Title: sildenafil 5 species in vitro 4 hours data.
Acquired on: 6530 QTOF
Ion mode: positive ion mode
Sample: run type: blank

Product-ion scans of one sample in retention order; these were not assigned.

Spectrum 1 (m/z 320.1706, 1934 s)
* 100.0465,100
* 100.0787,8
* 101.9929,7
* 102.0869,16
* 106.0788,6
* 109.0275,20
* 109.0546,7
* 114.8581,6
* 123.0791,51
* 125.0554,44
* 128.0653,30
* 128.8666,9
* 137.8465,5
* 139.9686,5
* 150.8971,23
* 166.1320,6
* 171.0591,33
* 171.1407,5
* 175.0265,65
* 192.9028,6
* 240.8637,7
* 249.0417,5
* 250.1089,8
* 260.7393,6
* 286.8662,5
* 289.7339,5
* 307.2272,7

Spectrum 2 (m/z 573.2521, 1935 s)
* 107.0523,1
* 137.0700,1
* 182.9719,2
* 193.1037,1
* 193.1340,1
* 201.1313,2
* 209.0774,5
* 271.1035,7
* 325.1223,5
* 337.0831,1
* 343.1327,49
* 343.3628,2
* 343.8036,1
* 343.8372,1
* 344.1399,15
* 344.2839,2
* 377.1686,2
* 413.1694,4
* 435.7411,4
* 491.3412,1
* 501.2300,15
* 502.2321,8
* 557.8317,2
* 569.3633,1
* 571.2619,1
* 573.2515,100

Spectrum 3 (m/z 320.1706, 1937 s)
* 100.0462,53
* 100.1358,13
* 107.0844,100
* 109.0671,29
* 120.0778,16
* 120.1117,7
* 124.9629,14
* 125.0583,28
* 146.0714,27
* 149.0196,23
* 152.1119,7
* 157.0828,26
* 169.1200,8
* 171.0694,8
* 175.9684,21
* 179.0760,8
* 179.1670,6
* 183.8020,6
* 184.9182,57
* 198.9272,43
* 198.9741,6
* 200.9301,20
* 201.0382,19
* 212.0776,14
* 215.8581,40
* 220.9155,19
* 223.0280,19
* 262.8836,30
* 262.9375,9
* 300.3230,6

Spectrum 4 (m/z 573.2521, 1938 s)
* 107.0473,2
* 126.9729,2
* 131.0795,5
* 175.1100,2
* 193.0969,2
* 200.1024,2
* 212.0833,3
* 223.1133,4
* 250.0653,1
* 253.0961,3
* 253.1487,1
* 272.1228,2
* 273.1241,1
* 274.8909,4
* 308.1605,1
* 325.1152,4
* 343.1332,22
* 343.9171,1
* 343.9543,1
* 344.1317,7
* 344.2085,1
* 354.8338,2
* 430.1938,2
* 433.3091,2
* 436.0788,2
* 460.4130,1
* 471.1773,5
* 475.2132,1
* 478.1419,1
* 485.1962,4
* 486.1948,6
* 486.4664,1
* 496.7426,1
* 501.2248,12
* 502.2374,3
* 573.2531,100

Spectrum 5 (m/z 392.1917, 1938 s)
* 100.0477,56
* 100.0798,9
* 101.0528,35
* 107.0863,9
* 108.0393,24
* 108.0872,8
* 115.0737,100
* 123.0382,53
* 123.0906,7
* 127.0573,18
* 136.0345,5
* 144.9389,16
* 145.0405,15
* 145.1353,5
* 155.0942,22
* 157.1009,6
* 173.0406,36
* 183.1228,24
* 213.2208,5
* 219.8720,49
* 227.0441,57
* 233.9601,6
* 253.1311,5
* 266.1198,17
* 326.8771,5
* 354.4158,5
* 386.8604,12

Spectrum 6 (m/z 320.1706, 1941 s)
* 100.0485,79
* 101.0466,84
* 107.9216,11
* 108.0226,9
* 108.0436,8
* 123.0785,8
* 125.0587,44
* 143.0813,35
* 153.0730,100
* 153.1747,8
* 154.9929,16
* 164.0036,32
* 165.0378,9
* 166.1045,13
* 168.0973,36
* 172.9471,21
* 187.8518,7
* 200.9335,35
* 202.9311,49
* 215.8599,20
* 215.8879,30
* 222.8645,9
* 285.7425,7
* 315.9270,7

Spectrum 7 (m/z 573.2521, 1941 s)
* 100.0463,7
* 197.0562,2
* 211.0902,1
* 221.0145,2
* 227.0876,3
* 253.1088,2
* 269.0876,2
* 271.1087,3
* 271.2327,1
* 282.8101,1
* 290.0167,4
* 343.1358,39
* 344.1422,11
* 345.1546,2
* 345.1976,1
* 345.6615,3
* 355.2010,1
* 399.7695,3
* 413.1770,2
* 426.1870,1
* 430.8723,1
* 458.1910,3
* 468.7594,2
* 485.1851,3
* 501.2365,7
* 502.2405,5
* 570.2191,1
* 573.2498,100

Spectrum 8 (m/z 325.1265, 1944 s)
* 107.0172,85
* 109.0652,56
* 109.1059,17
* 111.0399,33
* 129.0664,81
* 130.1591,61
* 131.0880,43
* 131.1174,24
* 148.1080,49
* 173.0785,23
* 175.2198,8
* 178.0795,14
* 178.8770,91
* 181.9709,8
* 185.1252,88
* 197.1223,58
* 202.8953,24
* 202.9268,15
* 205.7722,10
* 208.1169,48
* 215.1070,75
* 220.9104,100
* 225.1555,12
* 246.7973,11
* 267.7838,8

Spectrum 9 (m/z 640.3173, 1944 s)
* 100.0456,100
* 101.0915,76
* 117.1086,14
* 136.0557,41
* 137.0672,48
* 143.0622,9
* 144.9652,15
* 145.0604,35
* 167.0287,8
* 171.0860,14
* 215.9462,7
* 217.1038,48
* 218.0290,6
* 259.0769,40
* 259.1684,13
* 259.2440,6
* 271.1076,19
* 283.1053,15
* 283.1669,6
* 285.2895,5
* 291.1949,29
* 319.1493,30
* 323.7357,7
* 325.1257,7
* 343.1486,22
* 401.1622,42
* 401.2225,16
* 409.0526,25
* 422.9248,8
* 427.9152,5
* 506.5841,12
* 525.8611,21
* 555.3881,6
* 565.2221,33
* 583.2384,26
* 604.5869,12

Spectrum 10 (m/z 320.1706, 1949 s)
* 100.0469,100
* 109.0971,28
* 109.1394,5
* 117.0293,10
* 117.0943,6
* 121.1012,31
* 125.0597,16
* 131.0849,33
* 134.9599,32
* 141.0624,21
* 141.1284,6
* 142.8699,6
* 156.8925,11
* 160.9116,25
* 160.9794,17
* 171.8752,8
* 198.9895,18
* 200.9178,33
* 202.9158,6
* 208.1269,12
* 284.8539,13

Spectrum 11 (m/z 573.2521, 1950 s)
* 123.0351,2
* 137.0573,2
* 170.9978,2
* 195.0905,3
* 197.0824,2
* 253.1108,4
* 254.0996,3
* 271.1120,3
* 273.1476,5
* 299.0248,1
* 325.1262,4
* 343.1347,44
* 344.1479,9
* 345.1349,6
* 345.8273,1
* 369.8640,3
* 370.1751,1
* 429.2227,2
* 429.7708,2
* 459.2308,2
* 460.8243,2
* 460.8794,1
* 485.2072,6
* 486.3492,3
* 486.4124,1
* 501.2313,14
* 501.7996,1
* 502.0953,1
* 502.2440,8
* 503.2743,2
* 506.4429,3
* 569.2422,2
* 569.7803,1
* 570.7916,1
* 573.2506,100

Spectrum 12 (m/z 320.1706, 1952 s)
* 100.0461,100
* 101.0259,17
* 101.8559,3
* 105.0056,22
* 105.0712,27
* 106.0080,9
* 125.0550,17
* 131.0768,11
* 132.0250,2
* 140.1785,3
* 142.9505,2
* 154.0890,11
* 158.1023,6
* 166.9034,16
* 167.0813,14
* 203.1372,4
* 213.2041,3
* 219.9966,3
* 242.7966,4
* 259.2716,3
* 273.1783,2
* 273.8980,3
* 284.1385,2

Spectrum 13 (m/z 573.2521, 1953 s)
* 149.0947,1
* 161.0593,2
* 164.9162,1
* 172.0514,1
* 212.0093,1
* 218.0789,1
* 241.1008,1
* 249.0670,2
* 249.7594,2
* 253.1086,1
* 253.1505,1
* 259.1272,2
* 266.8590,1
* 272.1165,1
* 325.1141,2
* 325.1600,1
* 326.1147,2
* 343.1334,32
* 343.2142,2
* 344.1417,5
* 345.1488,3
* 349.1134,1
* 370.1498,2
* 412.1061,1
* 412.1395,1
* 413.1791,3
* 423.1730,2
* 423.2624,1
* 429.9847,1
* 487.1897,1
* 501.2076,4
* 502.2286,2
* 542.3367,3
* 555.2397,3
* 567.8325,1
* 573.2509,100

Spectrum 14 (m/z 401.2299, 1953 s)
* 102.8681,23
* 102.9200,14
* 102.9433,19
* 103.1292,14
* 123.0813,79
* 131.0783,38
* 134.0587,16
* 137.0233,12
* 157.0477,63
* 166.0776,66
* 170.0162,58
* 178.9030,99
* 178.9755,12
* 187.1060,21
* 200.9750,100
* 203.0544,53
* 210.8701,14
* 231.0584,33
* 231.1243,29
* 232.8881,16
* 236.0531,12
* 261.8312,14
* 266.0594,93
* 296.2599,45
* 351.6841,14
* 384.2814,15

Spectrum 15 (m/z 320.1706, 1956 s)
* 100.0452,100
* 100.1069,6
* 101.0487,17
* 101.0814,4
* 102.9026,3
* 107.0060,7
* 108.9878,6
* 117.0686,29
* 119.0850,3
* 126.0931,13
* 126.1273,5
* 132.9680,18
* 133.9991,4
* 135.0926,4
* 140.9524,7
* 171.0619,4
* 175.9085,6
* 184.0710,6
* 184.9211,7
* 186.7862,5
* 202.9084,27
* 203.9622,4
* 204.9624,8
* 207.1953,3
* 217.0285,2
* 221.1933,3
* 284.8047,2
* 313.2567,3
* 314.7784,3

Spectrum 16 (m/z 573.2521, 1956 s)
* 167.9693,1
* 185.1781,1
* 197.1040,2
* 197.1507,1
* 227.0838,1
* 253.0929,3
* 253.2069,1
* 271.1237,9
* 283.1112,2
* 283.3093,1
* 290.8042,1
* 296.9986,4
* 297.0463,1
* 336.8933,2
* 340.8559,1
* 343.0555,1
* 343.1343,20
* 343.2539,1
* 343.7211,1
* 344.2157,2
* 344.2948,1
* 344.3260,1
* 345.1375,2
* 441.1589,1
* 457.2487,1
* 465.2069,2
* 501.2220,14
* 502.2405,1
* 503.1803,2
* 504.1696,2
* 520.2280,1
* 520.2709,1
* 568.0053,1
* 570.8329,1
* 573.2508,100

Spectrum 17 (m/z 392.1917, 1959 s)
* 100.0425,9
* 105.0682,9
* 105.0801,9
* 106.0630,18
* 107.9810,11
* 123.0722,16
* 126.9827,52
* 127.0347,9
* 133.0941,48
* 147.9535,27
* 152.0618,28
* 181.8566,44
* 185.8330,10
* 202.9021,63
* 203.1144,82
* 214.8533,100
* 223.8538,52
* 223.8909,28
* 227.2189,14
* 230.0972,12
* 268.7398,11
* 274.8626,39
* 292.8607,13
* 337.2773,11
* 349.7648,9

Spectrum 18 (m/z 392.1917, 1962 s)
* 100.0446,100
* 100.1348,6
* 102.1268,8
* 105.0760,26
* 105.9680,4
* 113.0594,60
* 119.0537,7
* 119.0798,18
* 128.0548,10
* 128.9635,9
* 130.8817,7
* 133.0859,5
* 141.0473,4
* 153.0691,5
* 160.0747,12
* 160.1018,10
* 165.9864,12
* 174.9665,17
* 181.0823,42
* 188.9152,37
* 194.8661,7
* 194.9156,4
* 202.9503,32
* 237.0172,7
* 309.1366,5
* 324.2432,5
* 367.3235,5
* 384.0995,4

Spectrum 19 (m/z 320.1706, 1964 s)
* 100.0454,100
* 100.0994,6
* 101.0561,6
* 117.0650,7
* 125.0586,11
* 128.9401,21
* 140.9588,23
* 142.9571,12
* 143.0821,3
* 148.0743,10
* 155.9964,3
* 174.1016,10
* 177.0965,7
* 180.9477,26
* 183.9291,22
* 194.8852,6
* 198.8515,8
* 199.1916,4
* 202.9084,11
* 202.9609,5
* 227.0305,18
* 227.8859,9
* 232.0604,4
* 236.2027,3
* 240.0453,3
* 272.1952,3
* 302.3302,3
* 313.3297,3

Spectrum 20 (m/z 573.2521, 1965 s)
* 100.0579,1
* 115.9614,5
* 122.0365,3
* 163.0500,1
* 208.0995,4
* 251.0573,7
* 251.1116,1
* 251.1718,1
* 253.0994,4
* 271.1101,10
* 281.0160,1
* 289.1205,2
* 309.1673,2
* 309.2267,1
* 310.9750,2
* 325.1249,3
* 343.1315,27
* 343.7222,1
* 344.1393,9
* 351.1688,1
* 365.0121,1
* 367.7957,2
* 421.2509,1
* 429.1787,2
* 430.2161,3
* 438.9542,2
* 457.2006,2
* 459.1890,3
* 492.1485,2
* 501.2271,24
* 502.2365,4
* 502.7238,1
* 519.2831,3
* 551.2744,1
* 570.0135,1
* 573.2495,100

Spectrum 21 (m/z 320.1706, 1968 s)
* 100.0475,100
* 100.1124,2
* 100.9833,2
* 101.0627,3
* 105.0863,3
* 107.0055,23
* 107.0482,4
* 116.0580,12
* 124.9559,7
* 125.0597,12
* 129.8881,5
* 138.9611,5
* 140.9594,19
* 145.0323,10
* 145.0587,4
* 148.1068,15
* 152.9497,7
* 153.0523,3
* 163.1025,14
* 183.0497,2
* 216.2164,3
* 236.1312,7
* 236.2092,2

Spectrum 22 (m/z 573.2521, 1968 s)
* 100.0504,1
* 102.0546,3
* 115.0822,2
* 141.0090,1
* 181.0759,4
* 205.0859,3
* 237.7801,1
* 253.1003,4
* 271.1142,8
* 272.1198,1
* 272.7231,1
* 272.7713,1
* 293.1555,2
* 297.0778,1
* 310.1497,1
* 343.1374,23
* 343.7561,1
* 344.1417,4
* 345.8995,1
* 384.2119,1
* 399.1711,3
* 429.6934,1
* 431.2269,2
* 450.1700,1
* 474.2429,1
* 497.0279,1
* 497.0789,1
* 501.2313,28
* 502.2263,9
* 502.3141,1
* 502.8786,2
* 518.2138,3
* 520.7880,1
* 568.4693,1
* 573.2500,100

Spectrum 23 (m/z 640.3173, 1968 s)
* 100.0464,100
* 101.0476,7
* 101.0814,4
* 136.0591,38
* 138.1323,3
* 143.0615,21
* 143.1011,5
* 144.0718,4
* 144.1089,4
* 147.0770,8
* 148.0394,4
* 161.0744,47
* 161.1539,4
* 183.8561,4
* 184.0437,3
* 246.0828,7
* 253.0841,10
* 260.1364,27
* 291.1013,18
* 293.1256,23
* 299.0029,3
* 353.8048,10
* 365.1515,3
* 369.1689,3
* 399.6865,5
* 409.0740,3
* 419.2225,10
* 430.1688,6
* 467.1994,17
* 525.1820,12
* 527.0772,3
* 531.9752,5
* 554.3229,3
* 562.7666,13
* 572.4985,5
* 618.5307,12

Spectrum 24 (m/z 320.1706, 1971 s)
* 100.0470,100
* 100.9312,25
* 101.0500,7
* 101.0810,8
* 105.9738,5
* 109.0427,67
* 123.0793,10
* 125.0644,37
* 125.1106,9
* 134.9116,17
* 139.0705,11
* 144.9147,69
* 166.9562,32
* 167.8798,8
* 177.0750,20
* 177.1255,15
* 182.9052,24
* 198.9322,9
* 202.9092,23
* 204.0841,7
* 218.2643,4
* 240.8372,12
* 286.1104,4
* 315.0225,5

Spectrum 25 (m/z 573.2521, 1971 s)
* 100.0382,3
* 100.0700,1
* 107.0853,3
* 113.0533,2
* 164.1465,8
* 223.1392,1
* 231.1415,5
* 231.1854,1
* 271.1134,3
* 272.1216,1
* 305.1762,2
* 312.8730,4
* 317.2003,1
* 325.1228,2
* 343.1403,11
* 343.8910,1
* 344.1290,4
* 344.3829,1
* 344.9750,2
* 413.1674,2
* 413.9629,2
* 429.2029,6
* 457.1870,3
* 475.2057,2
* 485.1858,3
* 487.1990,2
* 501.2318,18
* 501.9148,1
* 502.1361,1
* 502.2326,6
* 515.2195,2
* 515.3112,1
* 516.8134,1
* 517.4492,2
* 546.9395,3
* 573.2545,100

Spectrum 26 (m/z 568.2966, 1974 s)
* 100.0485,100
* 100.1144,4
* 101.0492,7
* 109.9810,9
* 111.0773,5
* 124.1409,3
* 139.0744,7
* 167.1068,12
* 173.0971,3
* 264.0513,4
* 287.1803,3
* 303.9166,2
* 325.2962,2
* 337.1511,3
* 378.0709,4
* 398.8022,3
* 415.7619,3
* 513.1559,2
* 554.1218,3

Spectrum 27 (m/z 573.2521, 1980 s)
* 105.0798,2
* 108.0745,1
* 143.1062,4
* 153.0498,3
* 181.0459,3
* 200.0809,1
* 233.0903,2
* 253.1053,2
* 255.1343,1
* 269.1028,2
* 271.1218,1
* 279.1427,1
* 284.1124,2
* 291.1276,1
* 291.8519,1
* 295.7990,1
* 340.1422,2
* 340.1999,1
* 343.1369,25
* 344.1295,5
* 345.1232,1
* 414.1670,1
* 421.8268,1
* 450.7999,2
* 457.2001,3
* 485.1042,1
* 485.1920,1
* 486.9005,1
* 486.9427,1
* 501.2192,14
* 502.0892,1
* 502.2373,5
* 502.5179,1
* 562.4136,1
* 562.5748,1
* 573.2522,100

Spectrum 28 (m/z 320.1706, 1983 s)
* 100.0514,100
* 108.9767,4
* 109.0964,4
* 111.0056,30
* 113.8766,4
* 125.0606,16
* 125.1175,4
* 129.1286,4
* 132.9657,21
* 137.0247,10
* 140.9632,23
* 152.0648,4
* 159.0769,14
* 162.9112,18
* 164.8267,12
* 174.1681,4
* 184.9649,9
* 186.1995,6
* 188.9377,17
* 210.9204,14
* 210.9657,4
* 220.9213,14
* 261.1462,4
* 289.0425,4
* 317.1085,4

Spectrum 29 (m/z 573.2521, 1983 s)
* 195.0920,2
* 197.0732,3
* 237.1082,1
* 237.1613,1
* 238.9467,2
* 239.0211,1
* 247.0941,2
* 253.0947,4
* 269.9242,4
* 271.1179,9
* 272.1392,2
* 322.2184,4
* 325.1172,4
* 341.0691,1
* 341.2312,2
* 343.1328,51
* 344.1411,10
* 345.1457,6
* 346.1459,4
* 348.7591,1
* 369.1329,1
* 369.2197,1
* 374.7623,1
* 377.1640,2
* 436.7670,1
* 475.2242,2
* 485.1983,5
* 485.3011,1
* 501.2286,15
* 502.2375,3
* 502.3142,1
* 502.9807,3
* 573.2564,100

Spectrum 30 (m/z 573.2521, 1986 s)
* 105.0689,2
* 113.0502,2
* 123.0456,14
* 140.0622,5
* 177.0900,2
* 177.1117,1
* 181.0595,6
* 195.1873,1
* 271.1129,9
* 272.1297,4
* 273.0517,7
* 293.1354,1
* 313.1268,2
* 325.1148,4
* 343.1337,45
* 343.2445,2
* 344.1244,15
* 344.9427,2
* 345.1382,14
* 345.2189,1
* 367.0673,9
* 405.1996,2
* 417.1096,1
* 418.7259,2
* 430.2350,7
* 457.2078,1
* 471.1578,3
* 485.2060,4
* 487.2078,1
* 501.2239,27
* 501.5788,1
* 502.2327,8
* 503.0409,1
* 503.2412,5
* 559.2907,2
* 573.2540,100

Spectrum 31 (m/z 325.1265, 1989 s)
* 105.0681,38
* 113.0246,33
* 116.8529,4
* 127.9784,4
* 135.1225,18
* 142.9640,14
* 142.9933,15
* 148.0869,24
* 174.1033,100
* 174.1497,28
* 174.8913,35
* 176.8757,9
* 177.8872,26
* 181.0040,22
* 206.8981,57
* 206.9606,6
* 220.9069,50
* 221.0826,4
* 228.0495,5
* 233.9995,5
* 292.9776,5
* 297.0987,8
* 298.0555,6

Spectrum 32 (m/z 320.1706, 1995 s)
* 100.0446,100
* 101.9597,18
* 107.0857,27
* 115.0529,7
* 116.9024,6
* 118.0734,16
* 120.9803,6
* 125.9335,6
* 131.0810,65
* 135.0049,17
* 139.9624,12
* 146.9146,57
* 151.9938,7
* 152.9528,15
* 155.0813,33
* 159.0878,8
* 171.0595,14
* 182.9314,16
* 182.9577,10
* 188.1029,10
* 193.9177,6
* 202.9098,26
* 250.1701,20
* 256.8178,20
* 265.1379,10
* 289.1006,6
* 302.2683,6

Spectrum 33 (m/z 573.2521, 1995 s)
* 117.0649,1
* 204.0131,7
* 253.1044,4
* 258.0861,4
* 265.1224,2
* 267.1152,2
* 271.1082,1
* 282.1732,1
* 299.1238,1
* 314.8196,3
* 314.9003,1
* 325.1279,5
* 326.1316,2
* 336.8747,2
* 341.1658,2
* 343.1331,33
* 343.2230,1
* 344.1303,2
* 344.8062,1
* 351.1036,1
* 356.0482,3
* 363.4498,1
* 413.1599,1
* 429.2218,2
* 432.7842,1
* 477.1750,4
* 501.2293,17
* 501.3893,1
* 502.2292,5
* 502.3795,1
* 566.1592,1
* 566.2058,1
* 570.0547,2
* 573.2516,100

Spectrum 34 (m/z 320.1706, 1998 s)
* 100.0483,100
* 101.0496,22
* 105.0703,24
* 107.0808,19
* 107.1192,4
* 117.0107,5
* 118.9217,13
* 126.0635,12
* 131.0208,9
* 131.0777,21
* 131.1320,3
* 139.0693,5
* 145.1050,18
* 157.1016,17
* 173.0608,12
* 174.9208,4
* 176.1111,15
* 184.8902,15
* 191.0865,16
* 199.0652,10
* 201.1165,7
* 202.9052,29
* 202.9529,6
* 211.9198,8
* 253.9527,2
* 257.8257,8
* 257.8919,4
* 276.0147,3

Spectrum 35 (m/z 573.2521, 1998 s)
* 109.0983,2
* 111.0458,3
* 123.0445,2
* 124.0445,3
* 137.1008,3
* 140.0811,1
* 147.9743,1
* 167.0491,1
* 181.0815,3
* 210.0850,1
* 265.1025,2
* 271.1143,12
* 271.1848,1
* 272.1108,4
* 282.8697,1
* 325.1183,3
* 343.1357,35
* 343.3447,3
* 343.9468,1
* 344.1244,12
* 344.2097,4
* 344.2549,3
* 360.0672,2
* 367.7844,3
* 412.8431,5
* 417.7961,3
* 485.1918,5
* 485.4229,2
* 501.2218,9
* 502.2248,1
* 503.4321,2
* 503.4728,1
* 517.2308,3
* 540.1302,2
* 555.2802,1
* 573.2495,100

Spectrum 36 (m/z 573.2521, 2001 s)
* 143.0839,1
* 161.0954,5
* 163.1099,2
* 168.0420,1
* 197.0932,3
* 227.1097,1
* 245.1086,1
* 253.1111,2
* 269.0058,2
* 271.1179,9
* 272.1094,5
* 312.1092,1
* 312.1438,1
* 325.1133,4
* 335.1775,1
* 343.1364,40
* 343.3523,1
* 344.1355,9
* 345.1471,1
* 389.1548,1
* 429.2178,2
* 431.1774,3
* 477.1891,2
* 485.1930,3
* 485.2332,2
* 501.2292,36
* 501.3719,1
* 501.6976,2
* 501.7948,2
* 501.8698,1
* 502.2257,7
* 503.2145,5
* 518.2252,1
* 530.2102,7
* 571.2983,1
* 573.2497,100

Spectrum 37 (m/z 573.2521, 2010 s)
* 168.0757,1
* 179.0696,1
* 183.0705,1
* 220.0082,1
* 221.1119,2
* 226.1534,1
* 232.9408,1
* 253.1091,2
* 268.1118,1
* 271.1120,6
* 271.9481,1
* 288.2934,1
* 289.1277,1
* 325.1147,3
* 343.1389,26
* 343.3600,1
* 344.1432,4
* 345.1535,2
* 367.2771,1
* 369.1909,1
* 413.2032,1
* 428.2160,2
* 430.2165,1
* 458.2082,2
* 485.2089,3
* 486.1813,1
* 501.2319,11
* 501.8940,1
* 502.2230,5
* 503.2460,2
* 503.7874,1
* 573.2521,100

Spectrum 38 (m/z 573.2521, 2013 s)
* 114.0487,1
* 130.1544,1
* 133.0777,1
* 173.1278,1
* 190.0878,1
* 253.1002,3
* 264.1030,1
* 271.1173,3
* 325.1244,1
* 343.1359,30
* 344.1371,11
* 345.1529,1
* 414.1554,1
* 431.1205,1
* 475.2132,1
* 485.1903,2
* 501.2290,14
* 502.2364,2
* 503.2507,1
* 573.2522,100

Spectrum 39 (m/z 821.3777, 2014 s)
* 102.0540,1
* 103.0552,1
* 104.0508,1
* 110.0697,4
* 120.0798,3
* 129.1022,3
* 131.0777,1
* 131.0956,1
* 140.0475,1
* 143.1163,1
* 147.0672,1
* 157.0590,1
* 157.1259,1
* 159.0699,1
* 169.0761,1
* 193.1323,1
* 195.1105,1
* 201.1410,1
* 210.0864,1
* 217.0694,1
* 217.1350,1
* 224.1142,1
* 226.1488,1
* 239.1507,1
* 250.1133,1
* 257.0834,1
* 262.1212,1
* 297.1262,1
* 308.1197,1
* 343.1367,2
* 364.1954,1
* 591.2579,3
* 592.2730,1
* 733.3168,1
* 749.3533,2
* 821.3762,100

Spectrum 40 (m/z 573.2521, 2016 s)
* 101.0668,1
* 103.0540,1
* 119.0482,1
* 153.0534,1
* 178.0620,1
* 197.0777,1
* 253.1003,2
* 254.0967,1
* 271.1167,4
* 272.1151,2
* 325.1297,1
* 335.1684,1
* 339.1593,1
* 343.1359,30
* 344.1442,5
* 413.1778,1
* 429.2153,1
* 457.1956,1
* 485.1940,2
* 501.2275,15
* 502.2328,5
* 573.2501,100
